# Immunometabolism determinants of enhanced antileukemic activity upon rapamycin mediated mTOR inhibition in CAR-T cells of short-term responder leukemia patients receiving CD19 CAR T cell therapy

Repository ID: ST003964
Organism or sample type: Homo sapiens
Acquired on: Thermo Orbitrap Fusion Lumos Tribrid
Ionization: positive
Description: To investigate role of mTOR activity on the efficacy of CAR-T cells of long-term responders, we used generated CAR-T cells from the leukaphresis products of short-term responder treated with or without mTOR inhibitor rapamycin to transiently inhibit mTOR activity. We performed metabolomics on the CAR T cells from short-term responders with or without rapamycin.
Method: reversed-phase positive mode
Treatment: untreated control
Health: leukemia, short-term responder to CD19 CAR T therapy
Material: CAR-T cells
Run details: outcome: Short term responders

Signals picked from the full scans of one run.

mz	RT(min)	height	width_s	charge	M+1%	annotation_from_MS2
192.159	1.66	5.9e6	5	1	9	Triisopropanolamine, C9H21NO3 [M+H]+
150.058	1.67	1.0e7	2	1	6	Methionine, C5H11NO2S [M+H]+
288.189	1.68	9.0e7	5	1	12
270.179	1.68	5.4e7	5	1	12
204.123	1.68	1.1e7	4	1	11	C9H18NO4+
133.032	1.68	2.9e6	2	1	6	C5H9O2S+
332.562	1.68	2.8e6	5	2	24
224.173	1.68	2.4e6	5	1	12
308.091	1.69	7.2e7	4	1	10
123.055	1.69	1.9e7	4	-	-	C6H6N2O [M+H]+
113.964	1.69	3.2e6	8	-	-
170.081	1.69	3.1e6	4	1	10	C8H12NO3+
252.168	1.69	2.7e6	5	1	13
137.046	1.70	2.4e7	4	1	5
364.065	1.70	1.6e7	6	1	11
233.982	1.70	3.1e6	4	-	-
349.054	1.71	3.3e6	7	1	10
340.002	1.74	2.3e6	4	1	10
268.246	1.77	2.5e6	206	-	-
219.041	1.79	4.1e7	6	1	7
214.086	1.79	1.5e7	6	1	7
446.023	1.79	5.2e6	6	-	-
415.094	1.79	3.0e6	5	1	14
197.059	1.79	2.4e6	6	1	8
131.031	1.79	2.4e6	6	-	-
179.049	1.79	2.3e6	7	1	7
447.030	1.80	4.0e6	5	1	16
292.005	1.80	3.6e6	8	1	9
215.016	1.80	3.3e6	6	1	7
295.977	1.80	3.2e6	9	-	-
202.180	1.80	2.8e6	5	1	10	4-Hydroxy-1-(2-hydroxyethyl)-2,2,6,6-tetramethylpiperidine, C11H23NO2 [M+H]+
132.037	1.80	2.3e6	6	-	-
113.964	1.92	3.8e6	12	-	-
141.959	1.99	7.4e6	18	-	-
130.050	2.00	4.2e7	6	1	6
152.032	2.00	2.2e6	5	1	7
182.081	2.03	1.4e7	5	1	15	Tyrosine, C9H11NO3 [M+H]+
136.076	2.03	3.4e6	4	1	14	C8H10NO+
158.961	2.04	5.9e6	13	-	-
165.055	2.04	3.4e6	5	1	13
182.985	2.06	2.7e6	29	-	-
307.083	2.09	3.2e7	7	2	26
613.159	2.09	3.6e6	7	1	27
308.082	2.10	2.5e6	7	2	29
113.964	2.18	4.2e6	11	-	-
299.030	2.22	7.2e6	4	1	9
222.984	2.22	4.2e6	7	-	-
420.074	2.22	4.1e6	6	1	21
307.038	2.22	3.6e6	6	1	12
283.058	2.22	3.4e6	6	1	9
218.005	2.22	2.9e6	7	1	6
316.033	2.22	2.8e6	6	1	9
158.961	2.33	6.8e6	22	-	-
132.102	2.40	2.7e7	5	1	7
158.961	2.43	6.6e6	3	-	-
158.961	2.49	6.7e6	4	1	4
132.102	2.62	2.8e7	6	1	0
158.961	2.67	7.1e6	9	-	-
113.964	2.68	3.8e6	50	-	-
139.982	2.70	5.0e6	59	-	-
141.959	2.78	7.6e6	6	-	-
186.956	2.86	2.6e6	176	-	-
141.959	2.87	8.4e6	21	1	2
218.139	2.91	3.7e6	6	1	10
139.982	2.94	5.2e6	26	-	-
137.046	3.11	7.5e6	5	1	5
141.959	3.19	6.6e6	4	-	-
158.961	3.19	6.5e6	11	-	-
141.959	3.23	6.3e6	5	-	-
158.961	3.28	6.7e6	12	-	-
139.982	3.28	5.1e6	40	-	-
113.964	3.36	2.8e6	12	-	-
141.959	3.37	6.6e6	7	-	-
141.959	3.44	6.6e6	4	-	-
158.961	3.46	6.5e6	4	-	-
158.961	3.49	6.5e6	17	-	-
141.959	3.54	7.6e6	17	-	-
113.964	3.54	2.9e6	39	-	-
158.961	3.86	6.2e6	12	-	-
139.982	3.88	4.9e6	80	-	-
141.959	3.90	7.1e6	12	-	-
141.959	3.96	7.4e6	6	-	-
158.961	4.03	6.1e6	6	-	-
158.961	4.09	5.9e6	9	-	-
141.959	4.34	7.6e6	24	1	3
158.961	4.34	5.6e6	11	-	-
113.964	4.34	2.6e6	16	-	-
116.966	4.67	2.4e6	37	-	-
118.943	4.90	2.5e6	53	-	-
116.966	5.00	2.7e6	27	-	-
135.945	5.00	2.4e6	38	1	3
135.945	5.14	2.4e6	7	-	-
135.945	5.18	2.4e6	9	-	-
120.081	5.24	7.3e6	5	-	-
168.086	5.24	2.3e6	5	-	-
116.966	5.25	2.4e6	4	-	-
167.090	5.26	7.0e8	9	1	9
121.084	5.26	3.0e8	9	1	0
122.087	5.26	2.1e7	9	1	3
166.087	5.26	1.7e7	9	-	-
189.072	5.26	9.0e6	8	1	9
132.052	5.26	8.5e6	6	1	9
104.058	5.26	7.8e6	6	1	8
150.063	5.26	6.2e6	9	1	10
118.943	5.27	2.5e6	9	-	-
356.070	5.30	2.6e6	292	-	-
104.058	5.31	6.0e6	4	-	-
118.943	5.32	2.7e6	2	-	-
158.961	5.48	4.4e6	15	-	-
139.982	5.69	4.1e6	114	-	-
113.964	5.72	2.4e6	4	-	-
158.961	5.75	4.3e6	4	-	-
158.961	5.82	4.2e6	32	-	-
113.964	5.82	2.3e6	2	-	-
141.959	6.07	7.4e6	48	1	3
118.943	6.07	3.8e6	66	-	-
297.083	6.24	2.4e6	324	-	-
141.959	6.27	4.6e6	3	-	-
116.966	6.29	3.1e6	72	-	-
135.945	6.29	2.6e6	60	-	-
141.959	6.33	3.8e6	6	-	-
158.961	6.36	4.0e6	6	-	-
158.961	6.66	4.0e6	28	-	-
372.102	7.00	1.4e7	288	-	-
135.945	7.03	2.8e6	62	-	-
158.961	7.06	4.0e6	26	-	-
139.982	7.17	3.6e6	20	-	-
371.101	7.27	4.1e7	304	-	-
373.098	7.27	7.6e6	292	-	-
223.064	7.27	5.2e6	239	-	-
118.943	7.27	2.6e6	51	1	1
329.142	7.37	1.3e7	34	-	-
311.132	7.37	7.9e6	32	1	15
116.966	7.37	3.4e6	94	-	-
163.940	7.37	2.4e6	91	-	-
355.070	7.44	9.1e6	292	-	-
135.945	7.48	2.7e6	37	-	-
158.961	7.62	3.8e6	10	-	-
158.961	7.98	5.2e6	24	-	-
141.959	8.01	4.9e6	94	-	-
139.982	8.05	6.0e6	42	-	-
139.982	8.24	6.4e6	12	-	-
158.961	8.30	6.4e6	19	-	-
141.959	8.30	4.0e6	6	1	4
139.982	8.37	6.6e6	29	-	-
113.964	8.41	2.5e6	49	-	-
158.961	8.51	6.0e6	8	1	3
158.961	8.68	5.7e6	5	-	-
158.961	8.79	5.7e6	17	-	-
122.096	8.86	7.7e6	28	-	-	C8H12N+
158.961	9.03	5.3e6	7	-	-
248.031	9.11	3.5e6	7	1	2
358.075	9.12	1.1e7	5	-	-
135.075	9.12	7.4e6	4	-	-
359.082	9.12	6.9e6	5	-	-
188.071	9.12	6.1e6	4	1	11
117.064	9.12	5.8e6	4	1	4
106.076	9.12	5.6e6	4	-	-
343.110	9.12	5.1e6	5	-	-
205.097	9.12	4.5e6	4	1	13	C11H13N2O2+
153.085	9.12	4.1e6	4	-	-
367.090	9.12	4.1e6	5	1	9
495.188	9.12	2.6e6	5	-	-
349.080	9.12	2.3e6	5	1	7
175.067	9.13	5.7e6	5	-	-
349.127	9.13	4.1e6	5	-	-
327.133	9.13	2.8e6	5	1	13
197.049	9.13	2.4e6	6	-	-
501.158	9.13	2.3e6	4	1	8
158.961	9.17	3.8e6	2	-	-
113.964	9.21	2.3e6	10	-	-
139.982	9.22	3.7e6	43	-	-
158.961	9.24	5.1e6	38	-	-
298.097	9.34	1.1e7	5	1	11	C11H15N5O3S [M+H]+
113.964	9.54	2.3e6	5	-	-
709.935	9.65	9.4e6	3	1	3
710.078	9.65	8.8e6	3	-	-
828.089	9.65	8.1e6	4	1	4
710.221	9.65	7.0e6	3	-	-
709.792	9.65	6.8e6	4	1	9
827.922	9.65	5.9e6	4	3	119
828.423	9.65	5.7e6	3	-	-
710.364	9.65	3.7e6	4	-	-
709.649	9.65	2.6e6	5	1	33
621.444	9.65	2.6e6	4	-	-
621.319	9.65	2.4e6	5	-	-
827.755	9.65	2.3e6	4	1	81
114.091	9.66	4.5e6	5	1	7
113.964	9.67	2.4e6	3	-	-
706.083	9.71	4.2e6	4	-	-
706.226	9.72	4.0e6	4	-	-
113.964	9.72	3.4e6	8	1	2
706.369	9.72	3.0e6	5	-	-
823.595	9.72	2.9e6	4	3	80
705.940	9.72	2.8e6	4	1	8
144.982	9.77	3.0e6	18	-	-
130.159	9.81	2.2e6	9	1	8
158.961	9.91	5.0e6	8	-	-
113.964	9.91	2.5e6	9	-	-
344.228	9.97	2.5e6	4	1	16	C14H30O8 [M+NH4]+
180.066	10.02	2.7e6	4	1	9	C9H9NO3 [M+H]+
144.982	10.09	3.2e6	14	-	-
388.254	10.12	2.7e6	5	1	18	C16H34O9 [M+NH4]+
144.982	10.13	2.5e6	2	-	-
138.091	10.17	2.4e6	25	-	-	C8H12NO+
158.961	10.18	4.6e6	11	-	-
138.091	10.21	3.2e6	2	-	-	C8H12NO+
158.961	10.24	4.6e6	4	-	-
432.280	10.26	2.9e6	4	1	19
144.982	10.30	3.5e6	17	-	-
158.961	10.34	4.5e6	6	-	-
476.306	10.37	2.4e6	5	1	21
158.961	10.40	4.6e6	6	-	-
520.333	10.47	2.4e6	5	1	24	C22H50NO12+
158.961	10.49	4.5e6	2	-	-
158.961	10.60	4.6e6	16	-	-
144.982	10.70	4.0e6	27	-	-
158.961	10.83	4.3e6	4	-	-
200.143	10.88	7.0e6	5	1	14
158.961	10.92	4.4e6	11	-	-
144.982	11.20	4.1e6	26	-	-
202.217	11.21	3.8e6	5	1	14
158.961	11.27	4.0e6	4	-	-
122.096	11.45	7.0e6	133	-	-	C8H12N+
144.982	11.45	4.6e6	19	-	-
158.961	11.45	4.5e6	73	-	-
152.016	11.52	2.3e6	4	1	7
122.096	11.75	8.0e6	19	-	-	C8H12N+
246.243	11.75	2.6e6	4	1	13	C14H32NO2+
212.164	11.82	5.7e6	4	1	14
230.175	11.82	3.8e6	4	1	11	C12H24NO3+
200.165	11.87	2.5e6	6	1	13
123.080	11.87	2.5e6	19	-	-
122.096	12.02	9.3e6	18	-	-	C8H12N+
123.080	12.12	3.6e6	20	-	-
195.138	12.16	2.8e6	9	1	12	C12H19O2+
226.180	12.21	3.4e7	4	1	14
244.191	12.21	2.2e7	4	1	14	C13H26NO3+
266.173	12.21	9.0e6	4	1	13	C13H25NNaO3+
198.185	12.21	3.6e6	4	1	15
138.091	12.30	2.7e6	111	-	-	C8H12NO+
274.274	12.34	1.1e7	4	1	17	C16H36NO2+
214.180	12.35	7.4e6	6	1	13
290.269	12.39	2.5e6	4	1	16	C16H36NO3+
123.080	12.46	4.0e6	21	-	-
385.183	12.52	2.4e6	22	1	19
111.020	12.64	2.7e6	40	-	-
228.196	12.77	1.8e7	6	1	14	C13H26NO2+
250.178	12.77	3.8e6	6	1	14
279.093	12.79	4.5e7	4	1	19
269.211	12.80	4.8e6	9	1	18
309.205	12.80	2.3e6	10	1	19
255.177	12.86	8.6e6	62	-	-
240.196	12.87	4.9e6	4	-	-
257.193	12.89	4.4e6	50	1	13
158.154	12.90	2.0e7	4	1	10	C9H20NO+
223.064	12.90	5.1e6	4	-	-
111.020	12.90	3.2e6	9	-	-
172.170	13.02	5.7e6	4	1	9
387.180	13.03	8.6e6	4	1	24
404.207	13.03	3.1e6	4	1	25	C22H30NO6+
267.195	13.10	4.8e6	12	-	-	C16H27O3+
122.096	13.14	1.7e7	65	-	-	C8H12N+
209.154	13.17	3.4e6	7	1	14	C13H21O2+
376.259	13.22	7.5e7	4	1	23
393.286	13.22	2.6e7	4	1	25	C21H37N4O3+
421.317	13.22	4.9e6	4	1	26
398.241	13.22	4.2e6	4	1	19
111.020	13.22	3.7e6	20	-	-
415.212	13.24	2.3e6	4	1	29
311.185	13.25	5.6e6	4	1	20	C17H27O5+
254.211	13.25	2.9e6	4	1	22	C15H28NO2+
237.185	13.25	2.3e6	7	1	16	C15H25O2+
327.008	13.27	2.4e6	5	-	-
123.080	13.29	5.6e6	44	-	-	C8H11O+
123.080	13.33	5.4e6	10	-	-	C8H11O+
111.020	13.44	4.8e6	13	-	-
297.243	13.44	2.3e6	6	1	20	C18H33O3+
415.212	13.46	4.1e7	5	1	25
387.193	13.46	3.3e7	4	1	21
432.238	13.46	1.2e7	4	1	28
437.193	13.46	6.8e6	5	1	26
409.175	13.46	4.2e6	4	1	20
460.269	13.46	3.6e6	5	1	36	C26H38NO6+
119.086	13.46	2.9e6	5	-	-
331.131	13.46	2.4e6	4	-	-
404.220	13.46	2.2e6	4	1	23
227.201	13.63	3.0e6	5	1	15	C14H27O2+
139.988	13.63	2.5e6	63	-	-
611.157	13.65	2.2e6	5	1	34
437.193	13.67	3.4e6	6	1	24
415.212	13.68	1.2e7	6	1	28
295.227	13.70	3.3e6	10	1	21	C18H31O3+
354.285	13.81	7.1e7	4	1	18	C17H40NO6+
359.240	13.82	3.0e6	4	-	-
200.201	13.88	1.8e7	4	1	11	C12H26NO+
310.259	13.89	2.8e6	4	1	16	C15H36NO5+
223.064	13.89	2.7e6	4	-	-
477.180	13.90	4.1e6	4	1	23
219.196	13.93	6.5e6	4	1	11
236.222	13.93	2.3e6	4	-	-
241.198	13.95	6.0e6	65	-	-
458.420	14.00	2.9e6	6	1	34	C27H56NO4+
526.293	14.01	8.3e6	4	1	28	C27H45NO7P+
502.293	14.07	1.6e7	5	1	33
361.274	14.08	2.9e6	4	1	23	C23H37O3+
139.988	14.10	3.6e6	7	-	-
297.243	14.11	3.9e6	5	1	24	C18H33O3+
279.232	14.11	2.4e6	5	-	-	C18H31O2+
200.201	14.14	2.5e6	5	1	13
139.988	14.19	3.7e6	6	-	-
528.308	14.20	7.8e6	4	1	28	LPE 22:5, C27H46NO7P [M+H]+
235.169	14.23	3.0e6	5	1	19	C15H23O2+
113.964	14.26	5.3e6	34	-	-
490.817	14.26	4.4e6	2	1	22
139.988	14.26	4.4e6	5	-	-
154.990	14.26	4.4e6	25	-	-
112.018	14.26	3.8e6	58	-	-
527.849	14.26	2.3e6	7	1	38
123.100	14.28	2.8e6	23	-	-
110.020	14.29	3.8e6	33	-	-
123.100	14.35	3.0e6	5	-	-
530.288	14.37	2.3e6	4	1	28	C26H45NO8P+
123.100	14.41	3.3e6	4	-	-
544.340	14.41	2.2e6	6	1	39
368.425	14.44	2.4e6	3	1	29
399.251	14.45	8.8e6	4	1	19	C18H40O7P+
139.988	14.45	4.2e6	8	-	-
269.248	14.52	4.6e6	5	1	18	C17H33O2+
139.988	14.52	4.1e6	6	-	-
354.337	14.52	2.3e6	4	1	22
703.575	14.53	8.7e6	88	-	-
372.347	14.53	3.3e6	4	1	22	C22H46NO3+
123.100	14.56	3.9e6	4	-	-
149.023	14.56	2.5e6	5	-	-
139.988	14.58	4.3e6	5	-	-
122.096	14.59	4.7e7	45	-	-	C8H12N+
297.083	14.59	2.7e6	4	-	-
223.064	14.59	2.3e6	4	-	-
530.324	14.64	5.8e6	5	1	30	C27H49NO7P+
480.309	14.64	3.3e6	5	1	31	LPE 18:1, C23H46NO7P [M+H]+
704.578	14.69	4.1e6	77	-	-
268.083	14.71	1.4e7	4	1	11
139.988	14.80	4.6e6	5	-	-
111.020	14.81	9.7e6	91	-	-
321.279	14.84	2.3e6	7	1	23
339.289	14.85	5.9e6	5	1	22	C21H39O3+
806.569	14.88	7.9e6	89	1	51	PC 38:6, C46H80NO8P [M+H]+
338.342	14.88	5.1e6	8	1	22	C22H44NO+
228.232	14.90	7.5e6	5	1	18	C14H30NO+
768.554	14.91	2.6e6	40	-	-
123.100	14.94	5.2e6	11	-	-
600.469	14.99	3.9e6	6	1	30
644.495	14.99	2.7e6	6	-	-
556.442	15.00	4.8e6	6	1	29
512.416	15.02	5.7e6	5	1	27	C26H58NO8+
468.389	15.04	5.8e6	5	1	31	C24H54NO7+
424.364	15.04	4.3e6	5	1	26
808.582	15.04	3.2e6	82	-	-
122.096	15.14	7.5e7	32	-	-	C8H12N+
268.246	15.14	5.9e6	79	-	-
336.326	15.15	1.1e7	4	1	22
463.131	15.19	1.4e7	4	1	36
371.101	15.19	1.4e7	5	1	28
223.064	15.19	1.1e7	4	-	-
297.083	15.19	1.0e7	4	1	21
480.157	15.19	9.7e6	3	1	34
445.120	15.19	6.9e6	5	1	42
149.045	15.19	2.3e6	4	-	-
355.070	15.20	6.5e6	5	1	24
299.062	15.20	5.9e6	4	1	21
248.059	15.20	4.0e6	4	-	-
281.051	15.20	3.1e6	4	-	-
322.078	15.20	2.7e6	4	-	-
607.391	15.20	2.7e6	17	1	53
680.480	15.21	9.1e6	25	1	46
663.454	15.22	5.1e7	24	1	45
702.214	15.22	3.0e7	7	1	65
228.232	15.23	3.1e6	7	-	-
429.089	15.23	2.3e6	8	1	45
708.512	15.25	1.2e7	23	1	49
706.211	15.25	3.2e6	7	1	32
730.245	15.25	2.3e6	5	1	63
111.020	15.26	8.3e6	6	-	-
352.321	15.26	3.7e6	4	1	23	C22H42NO2+
311.295	15.26	3.3e6	9	1	23
658.510	15.29	4.1e6	6	1	42
702.536	15.29	2.8e6	6	1	41
122.096	15.30	9.1e7	9	-	-	C8H12N+
138.091	15.30	1.8e7	42	-	-	C8H12NO+
637.305	15.33	3.3e7	4	1	36
614.484	15.33	6.0e6	6	1	41
783.573	15.33	4.5e6	95	1	33
682.363	15.33	3.0e6	4	1	44
654.332	15.34	1.2e7	4	1	40
526.431	15.35	1.4e7	5	1	31	C27H60NO8+
570.458	15.35	1.0e7	5	1	35	C29H64NO9+
482.405	15.37	1.5e7	5	1	26
379.321	15.37	2.3e6	10	-	-
438.379	15.38	1.1e7	6	1	27	C23H52NO6+
